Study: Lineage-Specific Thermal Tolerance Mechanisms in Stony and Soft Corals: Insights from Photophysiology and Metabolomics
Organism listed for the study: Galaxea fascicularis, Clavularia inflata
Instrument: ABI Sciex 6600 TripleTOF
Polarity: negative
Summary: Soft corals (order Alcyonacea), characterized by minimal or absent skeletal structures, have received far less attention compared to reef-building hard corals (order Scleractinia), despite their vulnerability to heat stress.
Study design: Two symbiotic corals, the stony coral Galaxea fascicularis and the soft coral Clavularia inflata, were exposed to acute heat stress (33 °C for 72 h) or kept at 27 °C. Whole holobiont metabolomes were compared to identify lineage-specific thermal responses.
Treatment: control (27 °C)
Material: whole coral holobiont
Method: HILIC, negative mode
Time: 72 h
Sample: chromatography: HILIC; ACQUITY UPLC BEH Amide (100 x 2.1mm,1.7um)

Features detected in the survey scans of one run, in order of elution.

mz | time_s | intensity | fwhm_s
645.312 | 212 | 7.5e3 | 4
231.062 | 213 | 3.2e4 | 3
250.038 | 213 | 8.2e3 | 5
394.161 | 213 | 6.4e3 | 6
362.072 | 213 | 6.4e3 | 4
517.002 | 213 | 4.2e3 | 36
213.051 | 213 | 2.3e3 | 3
203.024 | 213 | 3.5e4 | 62
709.361 | 213 | 1.1e4 | 2
196.028 | 213 | 8.1e3 | 3
224.104 | 213 | 3.2e3 | 7
730.412 | 213 | 2.4e3 | 6
157.035 | 214 | 5.2e3 | 49
556.359 | 214 | 3.0e3 | 3
474.992 | 214 | 1.9e3 | 32
261.028 | 215 | 3.3e4 | 4
317.003 | 215 | 1.0e4 | 48
344.038 | 215 | 7.7e3 | 26
280.049 | 215 | 4.3e3 | 3
374.992 | 216 | 2.2e4 | 49
218.006 | 216 | 1.7e4 | 51
790.523 | 216 | 7.4e3 | 3
219.005 | 216 | 6.7e3 | 52
254.078 | 216 | 2.5e3 | 8
238.990 | 216 | 2.2e3 | 49
361.013 | 217 | 9.1e3 | 48
182.049 | 217 | 5.4e3 | 4
858.504 | 217 | 3.4e3 | 4
934.500 | 217 | 2.2e3 | 4
187.010 | 218 | 5.3e3 | 3
150.042 | 218 | 4.9e3 | 5
202.988 | 218 | 4.3e3 | 3
344.998 | 218 | 3.1e3 | 3
371.229 | 218 | 2.4e3 | 17
713.339 | 219 | 2.2e3 | 4
451.194 | 220 | 8.6e3 | 3
129.019 | 220 | 8.4e3 | 3
136.076 | 220 | 5.2e3 | 4
408.188 | 220 | 4.4e3 | 3
174.016 | 220 | 3.3e3 | 3
731.349 | 220 | 3.0e3 | 4
153.041 | 220 | 2.2e3 | 5
318.995 | 220 | 3.1e3 | 4
299.006 | 220 | 2.8e3 | 49
238.039 | 221 | 3.0e3 | 4
565.322 | 221 | 2.3e3 | 4
654.288 | 221 | 2.1e3 | 4
536.298 | 222 | 2.9e3 | 3
415.146 | 222 | 1.8e3 | 7
152.038 | 222 | 3.4e4 | 6
557.329 | 222 | 2.9e4 | 5
705.333 | 222 | 1.8e4 | 4
687.322 | 222 | 1.5e4 | 4
173.013 | 222 | 5.6e3 | 51
747.344 | 222 | 4.3e3 | 8
768.330 | 222 | 3.5e3 | 7
415.255 | 222 | 2.1e3 | 21
154.034 | 222 | 2.0e3 | 6
647.317 | 223 | 3.8e4 | 4
182.013 | 223 | 2.1e3 | 9
685.305 | 223 | 1.8e3 | 5
643.286 | 225 | 7.3e3 | 4
280.050 | 225 | 6.8e3 | 3
220.996 | 225 | 6.7e3 | 50
332.981 | 225 | 5.2e3 | 49
645.301 | 225 | 5.1e3 | 3
508.267 | 225 | 4.6e3 | 3
375.995 | 225 | 2.6e3 | 49
61.989 | 225 | 2.8e4 | 68
792.504 | 225 | 1.7e4 | 3
292.126 | 225 | 1.6e4 | 4
155.094 | 225 | 1.1e4 | 3
355.121 | 225 | 5.0e3 | 3
183.089 | 225 | 3.8e3 | 3
318.999 | 225 | 3.7e3 | 10
124.984 | 225 | 3.4e3 | 4
459.014 | 225 | 2.3e3 | 34
715.264 | 225 | 2.0e3 | 3
385.246 | 225 | 1.9e3 | 5
703.318 | 226 | 4.4e3 | 6
552.329 | 227 | 8.8e3 | 5
599.320 | 227 | 8.3e3 | 4
357.214 | 227 | 2.7e3 | 9
550.313 | 228 | 7.4e3 | 4
261.028 | 228 | 4.0e3 | 4
1131.625 | 228 | 1.8e3 | 3
232.065 | 228 | 6.1e3 | 4
437.178 | 228 | 2.6e3 | 3
213.051 | 228 | 2.4e3 | 4
447.223 | 228 | 2.4e3 | 6
570.281 | 228 | 2.0e3 | 5
236.068 | 229 | 2.7e4 | 3
1111.662 | 229 | 1.7e4 | 3
1109.645 | 229 | 4.3e3 | 3
1049.623 | 229 | 3.7e3 | 3
229.050 | 229 | 2.6e3 | 5
562.178 | 229 | 1.9e3 | 4
87.009 | 229 | 1.9e3 | 8
1051.642 | 230 | 1.8e4 | 3
166.054 | 230 | 1.1e4 | 5
689.338 | 230 | 1.1e4 | 7
228.065 | 230 | 8.0e3 | 4
147.030 | 230 | 6.4e3 | 7
606.289 | 230 | 6.0e3 | 4
387.224 | 230 | 5.5e3 | 6
601.354 | 230 | 3.8e3 | 4
622.266 | 230 | 3.6e3 | 4
368.086 | 230 | 2.9e3 | 4
546.280 | 230 | 2.8e3 | 7
691.357 | 230 | 2.5e3 | 4
242.078 | 230 | 2.4e3 | 6
470.297 | 230 | 2.3e3 | 4
274.042 | 230 | 2.3e3 | 5
647.319 | 230 | 2.8e4 | 4
256.086 | 230 | 1.7e4 | 6
627.350 | 230 | 1.4e4 | 3
182.049 | 230 | 1.3e4 | 6
431.231 | 230 | 1.1e4 | 4
619.311 | 230 | 7.2e3 | 4
141.017 | 230 | 5.8e3 | 51
106.981 | 230 | 4.4e3 | 6
264.970 | 230 | 4.1e3 | 5
196.061 | 230 | 3.5e3 | 4
136.991 | 230 | 2.4e3 | 6
749.357 | 230 | 2.3e3 | 7
79.957 | 230 | 2.1e3 | 6
522.283 | 231 | 2.3e4 | 4
643.288 | 231 | 6.7e3 | 3
427.256 | 231 | 2.3e3 | 8
1085.646 | 232 | 1.4e4 | 3
1025.625 | 232 | 1.2e4 | 3
1083.631 | 232 | 8.7e3 | 3
1023.611 | 232 | 6.0e3 | 3
645.302 | 232 | 2.6e3 | 4
613.332 | 232 | 2.0e3 | 4
510.319 | 232 | 1.3e4 | 4
386.085 | 233 | 3.1e3 | 4
502.269 | 233 | 1.8e3 | 5
413.104 | 234 | 1.5e4 | 4
508.303 | 234 | 1.1e4 | 5
681.314 | 234 | 6.2e3 | 4
757.305 | 234 | 3.9e3 | 3
597.303 | 235 | 1.7e4 | 4
548.297 | 235 | 1.2e4 | 4
482.287 | 236 | 4.9e3 | 4
828.483 | 236 | 3.6e3 | 4
585.338 | 236 | 2.6e3 | 3
989.679 | 237 | 2.8e3 | 4
274.993 | 237 | 3.0e3 | 11
571.287 | 238 | 1.2e4 | 3
240.062 | 238 | 1.9e3 | 6
765.354 | 239 | 3.8e3 | 6
711.440 | 239 | 2.1e3 | 4
401.240 | 239 | 1.2e4 | 4
703.316 | 239 | 3.3e3 | 6
705.333 | 240 | 1.6e4 | 7
557.309 | 240 | 3.3e3 | 3
124.004 | 240 | 2.0e3 | 3
195.004 | 240 | 1.3e4 | 2
151.015 | 240 | 7.5e3 | 4
107.025 | 240 | 6.3e3 | 3
294.930 | 240 | 2.7e3 | 2
215.114 | 241 | 1.5e4 | 4
712.330 | 241 | 4.5e3 | 5
155.094 | 241 | 2.5e3 | 3
259.012 | 242 | 2.7e4 | 2
268.997 | 242 | 1.2e4 | 2
241.082 | 242 | 1.1e4 | 2
211.071 | 242 | 5.4e3 | 2
333.049 | 242 | 4.4e3 | 2
194.905 | 242 | 2.2e3 | 8
488.271 | 243 | 2.2e4 | 2
231.121 | 243 | 1.8e4 | 3
147.029 | 243 | 9.3e3 | 3
294.116 | 243 | 8.6e3 | 2
228.146 | 243 | 7.8e3 | 2
210.026 | 243 | 6.4e3 | 2
424.122 | 243 | 4.6e3 | 3
357.214 | 243 | 4.0e3 | 3
421.207 | 243 | 3.9e3 | 3
343.197 | 243 | 3.1e3 | 3
428.248 | 243 | 2.8e3 | 4
472.278 | 243 | 2.7e3 | 3
486.292 | 243 | 2.6e3 | 5
191.019 | 243 | 2.2e3 | 3
458.261 | 243 | 1.9e3 | 4
215.066 | 243 | 1.9e3 | 4
124.984 | 243 | 1.3e4 | 3
657.357 | 243 | 1.3e4 | 2
217.045 | 243 | 8.0e3 | 4
371.230 | 243 | 7.9e3 | 4
337.905 | 243 | 4.8e3 | 6
442.264 | 243 | 2.0e3 | 4
339.903 | 243 | 1.9e3 | 6
87.009 | 243 | 1.9e3 | 5
60.993 | 243 | 1.8e3 | 6
560.874 | 244 | 1.9e3 | 7
283.078 | 245 | 1.1e4 | 4
76.970 | 245 | 4.0e3 | 56
256.059 | 246 | 3.1e3 | 6
194.906 | 246 | 2.9e3 | 4
248.188 | 246 | 2.1e3 | 81
431.228 | 248 | 4.7e3 | 4
317.003 | 253 | 1.0e4 | 13
236.992 | 253 | 9.3e3 | 15
713.305 | 253 | 6.4e3 | 3
284.173 | 254 | 2.4e4 | 4
344.193 | 254 | 5.6e3 | 4
299.005 | 254 | 2.4e3 | 13
517.002 | 254 | 3.8e3 | 11
711.294 | 254 | 2.6e3 | 2
322.061 | 254 | 2.5e3 | 9
306.081 | 254 | 2.2e3 | 5
283.028 | 255 | 3.6e3 | 15
501.025 | 255 | 3.1e3 | 11
474.991 | 255 | 2.0e3 | 11
374.992 | 256 | 2.3e4 | 12
360.016 | 256 | 1.0e4 | 12
361.013 | 256 | 8.0e3 | 12
344.038 | 256 | 6.9e3 | 12
303.024 | 256 | 3.5e3 | 12
318.005 | 256 | 2.3e3 | 11
306.083 | 256 | 2.2e3 | 9
459.014 | 256 | 2.0e3 | 11
462.233 | 256 | 2.0e3 | 4
378.997 | 256 | 2.0e3 | 7
441.015 | 256 | 1.9e3 | 11
301.026 | 257 | 1.1e4 | 13
138.019 | 257 | 4.0e3 | 109
302.027 | 257 | 3.7e3 | 12
274.993 | 257 | 3.2e3 | 13
663.292 | 257 | 2.9e3 | 3
151.014 | 257 | 2.0e3 | 7
174.992 | 257 | 1.6e4 | 67
332.981 | 257 | 5.9e3 | 12
372.176 | 257 | 3.4e3 | 5
416.202 | 258 | 1.9e3 | 6
288.076 | 259 | 1.8e4 | 6
246.066 | 259 | 3.5e3 | 6
212.084 | 259 | 3.4e3 | 8
446.064 | 259 | 3.0e3 | 6
318.998 | 259 | 2.9e3 | 12
259.014 | 259 | 2.8e3 | 8
414.109 | 259 | 1.9e3 | 6
343.036 | 259 | 1.9e4 | 12
272.099 | 259 | 1.9e4 | 6
345.035 | 259 | 6.9e3 | 12
430.086 | 259 | 6.2e3 | 5
375.994 | 259 | 2.8e3 | 11
119.017 | 259 | 1.8e3 | 14
218.103 | 260 | 1.6e4 | 6
184.072 | 260 | 1.5e4 | 3
157.061 | 260 | 1.3e4 | 4
444.244 | 260 | 8.2e3 | 4
179.056 | 260 | 4.1e3 | 4
357.213 | 260 | 3.6e3 | 3
113.071 | 260 | 2.9e3 | 4
417.233 | 260 | 2.2e3 | 5
474.255 | 260 | 2.2e3 | 4
442.265 | 260 | 1.8e3 | 9
147.044 | 261 | 4.2e3 | 9
316.150 | 261 | 2.7e3 | 3
283.163 | 262 | 3.3e3 | 6
329.183 | 262 | 2.1e3 | 7
281.149 | 262 | 2.0e3 | 5
129.681 | 262 | 1.9e3 | 7
518.259 | 262 | 2.2e4 | 4
247.165 | 262 | 2.0e4 | 4
102.056 | 262 | 7.2e3 | 5
227.139 | 262 | 4.0e3 | 8
116.071 | 262 | 3.8e3 | 7
343.196 | 262 | 3.0e3 | 7
165.034 | 262 | 2.9e3 | 6
761.485 | 263 | 3.9e4 | 3
527.327 | 263 | 3.3e4 | 2
293.171 | 263 | 3.2e4 | 3
644.407 | 263 | 2.6e4 | 2
995.642 | 263 | 2.2e4 | 2
880.549 | 263 | 1.8e4 | 3
763.469 | 263 | 1.4e4 | 3
1112.722 | 263 | 1.3e4 | 2
178.071 | 263 | 9.5e3 | 4
410.248 | 263 | 8.3e3 | 2
646.385 | 263 | 6.7e3 | 5
318.104 | 263 | 5.3e3 | 4
295.149 | 263 | 4.5e3 | 4
802.394 | 263 | 4.2e3 | 4
903.496 | 263 | 3.7e3 | 3
998.634 | 263 | 3.6e3 | 3
685.316 | 263 | 3.6e3 | 2
919.472 | 263 | 3.5e3 | 3
334.080 | 263 | 3.1e3 | 6
1020.574 | 263 | 2.8e3 | 5
786.418 | 263 | 2.8e3 | 3
568.236 | 263 | 2.7e3 | 3
1153.631 | 263 | 1.8e3 | 3
60.017 | 264 | 3.3e3 | 168
597.323 | 264 | 2.5e3 | 5
1036.558 | 264 | 2.5e3 | 4
552.259 | 264 | 2.5e3 | 3
669.340 | 264 | 2.4e3 | 3
598.353 | 264 | 4.2e3 | 3
513.302 | 264 | 2.8e3 | 4
177.040 | 265 | 6.5e3 | 10
300.048 | 265 | 2.4e3 | 5
314.171 | 265 | 2.1e3 | 6
387.223 | 265 | 1.5e4 | 4
351.176 | 265 | 8.8e3 | 4
428.249 | 265 | 6.8e3 | 6
715.397 | 265 | 6.0e3 | 4
220.081 | 265 | 3.8e3 | 5
75.009 | 265 | 2.4e3 | 9
319.112 | 266 | 4.9e3 | 6
399.223 | 266 | 3.9e3 | 6
414.234 | 266 | 3.5e3 | 7
458.260 | 266 | 3.4e3 | 9
514.250 | 266 | 2.2e3 | 4
403.217 | 266 | 2.0e3 | 9
231.098 | 267 | 9.3e3 | 4
385.159 | 267 | 2.3e3 | 4
328.186 | 267 | 2.3e3 | 10
298.176 | 267 | 2.2e3 | 6
525.302 | 267 | 2.1e3 | 6
226.082 | 267 | 5.2e3 | 8
515.280 | 267 | 4.1e3 | 4
305.017 | 267 | 3.9e3 | 6
253.059 | 267 | 3.8e3 | 4
187.071 | 267 | 3.1e3 | 6
161.044 | 267 | 2.7e3 | 4
373.207 | 267 | 2.2e3 | 6
157.035 | 268 | 5.2e3 | 23
147.029 | 268 | 5.0e3 | 6
146.045 | 268 | 3.1e3 | 4
470.261 | 268 | 2.0e3 | 7
394.980 | 268 | 1.9e3 | 9
288.076 | 269 | 1.2e4 | 9
220.995 | 269 | 8.5e3 | 23
173.012 | 269 | 6.0e3 | 23
501.024 | 269 | 4.9e3 | 12
302.027 | 269 | 4.6e3 | 14
430.086 | 269 | 4.1e3 | 6
256.058 | 269 | 3.5e3 | 3
222.098 | 269 | 3.4e3 | 4
299.005 | 269 | 3.2e3 | 16
446.065 | 269 | 2.7e3 | 6
246.065 | 269 | 2.7e3 | 7
441.015 | 269 | 2.6e3 | 10
474.991 | 269 | 2.3e3 | 13
258.059 | 269 | 2.0e3 | 3
315.037 | 269 | 1.8e3 | 4
626.353 | 269 | 1.8e3 | 5
374.992 | 269 | 3.2e4 | 15
343.036 | 269 | 2.5e4 | 15
317.003 | 269 | 1.3e4 | 18
301.026 | 269 | 1.3e4 | 19
332.981 | 269 | 7.2e3 | 19
517.002 | 269 | 5.7e3 | 11
283.076 | 269 | 3.3e3 | 4
378.991 | 270 | 2.8e3 | 8
459.013 | 270 | 2.8e3 | 11
532.979 | 270 | 2.4e3 | 9
61.989 | 270 | 2.8e4 | 53
276.018 | 270 | 5.5e3 | 8
303.024 | 270 | 4.6e3 | 18
156.982 | 270 | 2.4e3 | 21
182.031 | 271 | 5.4e3 | 5
139.025 | 271 | 3.6e3 | 6
273.120 | 272 | 8.7e3 | 3
365.120 | 272 | 3.9e3 | 4
189.103 | 272 | 3.6e3 | 4
187.108 | 272 | 2.9e3 | 4
381.097 | 272 | 2.4e3 | 4
309.111 | 273 | 3.6e3 | 4
402.089 | 273 | 3.4e3 | 11
686.956 | 273 | 2.6e3 | 3
378.993 | 273 | 1.9e3 | 9
236.992 | 274 | 9.0e3 | 25
405.177 | 274 | 3.1e3 | 4
284.043 | 274 | 2.4e3 | 8
815.427 | 274 | 7.5e3 | 3
875.447 | 274 | 4.9e3 | 3
274.993 | 274 | 4.7e3 | 20
174.992 | 275 | 2.2e4 | 37
159.014 | 275 | 8.2e3 | 63
691.331 | 276 | 2.2e3 | 4
259.014 | 277 | 6.5e3 | 13
290.971 | 278 | 3.0e3 | 17
241.083 | 280 | 7.9e3 | 6
413.104 | 280 | 3.6e3 | 7
787.398 | 280 | 2.9e3 | 3
847.415 | 280 | 2.4e3 | 3
270.098 | 281 | 6.2e3 | 4
236.009 | 281 | 3.8e3 | 4
251.986 | 281 | 3.0e3 | 3
331.024 | 281 | 2.6e3 | 3
529.297 | 281 | 2.5e3 | 5
238.992 | 281 | 2.3e3 | 6
505.133 | 281 | 2.0e3 | 3
93.046 | 282 | 4.7e3 | 4
181.025 | 282 | 3.5e3 | 4
